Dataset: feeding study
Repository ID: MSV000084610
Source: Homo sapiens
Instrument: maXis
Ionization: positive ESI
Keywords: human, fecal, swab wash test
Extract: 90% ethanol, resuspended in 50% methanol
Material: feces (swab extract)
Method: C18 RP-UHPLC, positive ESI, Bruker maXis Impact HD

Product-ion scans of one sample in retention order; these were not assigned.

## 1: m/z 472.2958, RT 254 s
High (over 33%):
133.096; 472.296
Mid (8 to 33%):
89.067; 177.127; 469.287; 469.789
Low (up to 8%):
73.034; 80.061; 87.051; 90.071; 102.076; 103.047; 111.082; 124.090; 131.080; 134.100; 144.089; 146.106; 155.112; 166.104; 178.129; 221.157; 233.090; 277.117; 345.205; 447.273; 469.350; 470.289

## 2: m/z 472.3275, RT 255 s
High (over 33%):
89.067; 133.097
Mid (8 to 33%):
73.035; 80.061; 87.051; 102.076; 124.091; 177.127
Low (up to 8%):
90.071; 111.082; 113.069; 117.099; 131.081; 134.100; 144.089; 146.105; 155.112; 178.130; 221.157; 286.189; 344.199; 345.206; 469.289; 469.348; 469.789

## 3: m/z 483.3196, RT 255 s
High (over 33%):
89.067; 133.097; 177.127
Mid (8 to 33%):
102.076; 110.080; 134.100; 144.089; 156.090; 221.157; 438.334
Low (up to 8%):
73.035; 80.061; 87.051; 90.070; 124.090; 131.082; 166.103; 178.130; 180.117; 199.110; 375.232; 391.224; 435.259; 439.336; 466.330; 479.286; 480.292; 481.303

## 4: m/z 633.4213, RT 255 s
High (over 33%):
89.067; 133.097
Mid (8 to 33%):
87.051; 111.053; 137.071; 155.083; 177.127; 199.113; 243.143; 287.173; 630.383; 630.886; 631.385
Low (up to 8%):
95.057; 99.052; 113.069; 131.081; 134.100; 175.111; 195.139; 221.157; 239.168; 283.200; 327.229; 331.203; 375.234; 437.272; 481.301

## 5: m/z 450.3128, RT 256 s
High (over 33%):
89.067; 133.097
Mid (8 to 33%):
73.034; 80.061; 87.050; 102.076; 124.089; 155.084; 156.089; 165.027; 177.126; 180.117; 448.114
Low (up to 8%):
83.056; 110.079; 111.054; 111.082; 120.090; 131.081; 134.100; 136.088; 146.107; 166.097; 233.093; 236.052; 237.060; 393.242; 447.274

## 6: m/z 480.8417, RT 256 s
High (over 33%):
89.067; 133.097; 177.127
Mid (8 to 33%):
102.076; 110.080; 124.090; 144.088; 156.090; 221.157; 438.334; 479.287
Low (up to 8%):
73.034; 80.061; 87.051; 90.070; 103.047; 131.081; 134.101; 155.112; 166.104; 331.204; 349.215; 375.231; 391.228; 393.241; 419.262; 435.256; 466.332

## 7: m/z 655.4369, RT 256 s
High (over 33%):
89.067; 133.097
Mid (8 to 33%):
87.051; 111.054; 137.071; 155.083; 177.127; 199.114; 287.173; 652.399; 652.902; 653.401
Low (up to 8%):
95.057; 99.052; 113.069; 131.082; 134.101; 151.110; 175.111; 195.140; 239.169; 243.144; 283.200; 331.204; 375.235; 419.264; 437.274; 481.303

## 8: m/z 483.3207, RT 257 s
High (over 33%):
89.067; 133.097; 177.128
Mid (8 to 33%):
87.052; 102.076; 110.081; 124.091; 144.089; 156.090; 166.104; 221.157; 438.336; 466.332
Low (up to 8%):
80.062; 90.071; 111.085; 112.097; 134.100; 155.113; 175.112; 178.132; 180.117; 420.323; 439.337; 440.351; 467.334; 479.287; 481.306

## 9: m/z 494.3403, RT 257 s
High (over 33%):
89.067; 133.097
Mid (8 to 33%):
73.035; 80.061; 87.051; 102.076; 124.091; 134.101; 177.127
Low (up to 8%):
90.071; 111.082; 115.085; 117.101; 131.081; 144.089; 146.106; 155.112; 175.111; 178.131; 221.158; 491.303; 491.803; 492.304

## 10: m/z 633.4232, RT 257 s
High (over 33%):
89.067; 133.097
Mid (8 to 33%):
87.051; 111.052; 155.083; 175.112; 177.127; 630.390
Low (up to 8%):
73.035; 95.058; 99.053; 113.068; 117.101; 131.082; 134.101; 137.072; 195.138; 199.114; 221.158; 239.171; 243.145; 283.201; 287.172; 331.204; 375.236; 419.265; 481.301; 630.887

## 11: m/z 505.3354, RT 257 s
High (over 33%):
89.067; 133.097; 177.127
Mid (8 to 33%):
87.052; 102.076; 124.091; 134.101; 144.089; 166.104; 221.158
Low (up to 8%):
73.035; 80.061; 90.070; 131.081; 155.112; 175.111; 178.131; 199.112; 265.187; 287.170; 305.184; 331.202; 349.214; 375.231; 391.229; 419.262; 435.261; 479.287

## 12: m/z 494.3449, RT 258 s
High (over 33%):
89.067; 133.097
Mid (8 to 33%):
73.035; 80.061; 87.051; 102.076; 124.091; 177.128
Low (up to 8%):
90.071; 111.083; 117.101; 131.083; 134.100; 146.107; 155.112; 175.111; 221.157; 233.091; 491.305; 491.803

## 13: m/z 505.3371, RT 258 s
High (over 33%):
89.067; 133.097; 177.128
Mid (8 to 33%):
87.052; 102.077; 124.092; 134.101; 144.089; 166.104; 221.158
Low (up to 8%):
73.035; 80.062; 90.070; 117.100; 131.082; 155.112; 175.111; 178.132; 180.118; 287.171; 331.202; 349.215; 435.256; 463.294; 468.349; 479.286; 481.307; 502.306

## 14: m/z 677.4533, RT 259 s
High (over 33%):
89.067; 133.098; 177.127
Mid (8 to 33%):
87.051; 111.054; 134.101; 137.071; 155.084; 239.171; 331.206; 674.418; 674.918; 675.418
Low (up to 8%):
113.069; 131.081; 157.100; 175.112; 195.140; 199.114; 221.158; 243.145; 283.201; 287.174; 327.230; 375.234; 419.267; 437.275; 481.306

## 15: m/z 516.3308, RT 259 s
High (over 33%):
89.067; 133.098; 516.329
Mid (8 to 33%):
73.035; 80.061; 87.051; 102.076; 124.091; 134.101; 155.113; 177.128
Low (up to 8%):
90.071; 111.082; 115.085; 117.101; 131.082; 144.089; 146.107; 175.112; 178.132; 221.159; 462.309; 513.321; 513.822; 514.320

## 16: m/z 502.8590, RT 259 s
High (over 33%):
89.067; 133.097; 177.128
Mid (8 to 33%):
73.035; 80.062; 87.052; 102.076; 103.047; 124.091; 131.082; 144.089; 180.118; 221.158; 481.304; 501.304
Low (up to 8%):
90.071; 113.070; 134.102; 146.108; 155.112; 156.089; 166.102; 199.123; 305.183; 349.211; 393.244; 437.276; 468.349

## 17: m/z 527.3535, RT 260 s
High (over 33%):
89.068; 133.098; 177.128
Mid (8 to 33%):
87.052; 102.076; 144.090; 166.105; 221.159
Low (up to 8%):
80.061; 90.071; 124.091; 131.082; 134.101; 155.113; 175.112; 178.132; 188.119; 331.201; 391.231; 419.264; 435.261; 479.290; 481.307; 484.347; 507.326; 523.320; 524.324; 525.336

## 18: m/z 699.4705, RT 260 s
High (over 33%):
89.068; 133.098; 177.128
Mid (8 to 33%):
87.052; 111.054; 137.072; 155.084; 243.145; 696.433; 696.935; 697.436
Low (up to 8%):
113.070; 131.082; 134.101; 175.113; 195.141; 199.114; 221.158; 239.172; 283.202; 287.174; 327.231; 331.206; 371.261; 375.236; 419.266; 437.275; 481.306

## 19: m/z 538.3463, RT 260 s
High (over 33%):
89.068; 133.098; 538.346
Mid (8 to 33%):
73.035; 80.062; 87.052; 102.077; 124.092; 146.107; 177.128
Low (up to 8%):
90.071; 111.082; 113.070; 115.086; 117.101; 131.082; 134.101; 144.090; 155.113; 166.105; 175.113; 178.132; 221.159; 535.336; 535.839; 536.339

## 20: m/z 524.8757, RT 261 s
High (over 33%):
89.068; 133.098; 177.128
Mid (8 to 33%):
87.052; 102.076; 103.048; 124.092; 144.090; 221.159; 523.320
Low (up to 8%):
73.035; 80.061; 90.071; 113.070; 131.082; 134.101; 146.107; 155.113; 166.104; 180.118; 188.122; 287.172; 393.243; 437.278; 468.350; 479.291; 481.304; 484.347

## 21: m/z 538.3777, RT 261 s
High (over 33%):
89.068; 133.098
Mid (8 to 33%):
73.035; 80.062; 87.052; 102.077; 124.092; 146.107; 155.113; 177.129
Low (up to 8%):
90.071; 111.083; 113.070; 115.086; 117.101; 131.083; 134.102; 144.090; 175.112; 178.132; 221.159; 535.337; 535.838

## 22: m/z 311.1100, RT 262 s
High (over 33%):
108.054; 156.026; 156.091
Mid (8 to 33%):
92.058; 154.076; 173.075; 218.043; 245.126; 311.110
Low (up to 8%):
109.057; 127.062; 141.066; 155.083; 157.029; 157.094; 230.101

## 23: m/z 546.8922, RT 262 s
High (over 33%):
89.068; 133.098; 177.129
Mid (8 to 33%):
87.052; 102.077; 103.048; 124.092; 144.090; 166.105; 221.159; 545.337
Low (up to 8%):
73.035; 80.062; 90.071; 117.101; 131.083; 134.102; 146.106; 155.113; 175.113; 178.132; 287.173; 437.280; 481.307; 523.323; 525.338

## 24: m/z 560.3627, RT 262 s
High (over 33%):
89.068; 133.098; 560.362
Mid (8 to 33%):
80.062; 87.052; 102.077; 124.092; 146.107; 155.113; 177.129
Low (up to 8%):
73.035; 90.071; 111.083; 117.101; 131.082; 134.102; 144.090; 166.106; 175.113; 178.132; 221.159; 557.353; 557.854; 558.357

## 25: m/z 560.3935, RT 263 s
High (over 33%):
89.068; 133.098
Mid (8 to 33%):
73.035; 80.062; 87.052; 102.077; 124.092; 155.113; 177.129
Low (up to 8%):
90.072; 111.083; 113.070; 117.102; 131.082; 134.102; 144.091; 146.107; 166.105; 175.113; 178.133; 221.160; 557.352; 557.857

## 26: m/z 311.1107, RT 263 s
High (over 33%):
108.054; 156.026; 156.092
Mid (8 to 33%):
92.058; 154.075; 173.075; 218.044; 245.126; 311.110
Low (up to 8%):
109.058; 127.062; 141.066; 155.083; 157.094; 230.102

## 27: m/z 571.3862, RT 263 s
High (over 33%):
89.068; 133.098; 177.129
Mid (8 to 33%):
87.052; 102.077; 124.092; 134.102; 144.091; 166.105; 221.159
Low (up to 8%):
73.035; 80.062; 90.072; 117.102; 131.082; 146.107; 155.113; 175.113; 178.132; 188.121; 265.190; 287.175; 437.279; 481.309; 523.325; 567.351; 568.360; 569.367

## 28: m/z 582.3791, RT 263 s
High (over 33%):
89.068; 133.098; 582.379
Mid (8 to 33%):
102.077; 124.092; 177.129
Low (up to 8%):
73.035; 80.062; 87.052; 90.072; 111.083; 113.070; 117.102; 131.083; 134.102; 144.090; 146.108; 155.114; 166.105; 175.113; 178.132; 221.160; 579.367; 579.872; 580.373

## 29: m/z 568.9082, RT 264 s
High (over 33%):
89.068; 133.098; 177.129
Mid (8 to 33%):
87.052; 102.077; 103.048; 124.092; 144.090; 166.106; 221.160; 567.353
Low (up to 8%):
73.036; 80.062; 90.072; 131.083; 134.101; 146.108; 155.114; 175.112; 178.132; 188.121; 265.190; 287.174; 393.248; 437.277; 479.291; 481.312; 525.340

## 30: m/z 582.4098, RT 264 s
High (over 33%):
89.068; 133.099; 177.129
Mid (8 to 33%):
73.035; 80.062; 87.052; 102.077; 124.092; 146.108; 155.114
Low (up to 8%):
90.072; 111.083; 113.070; 117.102; 131.082; 134.102; 144.091; 166.106; 168.123; 175.113; 178.133; 221.160; 579.370; 579.870
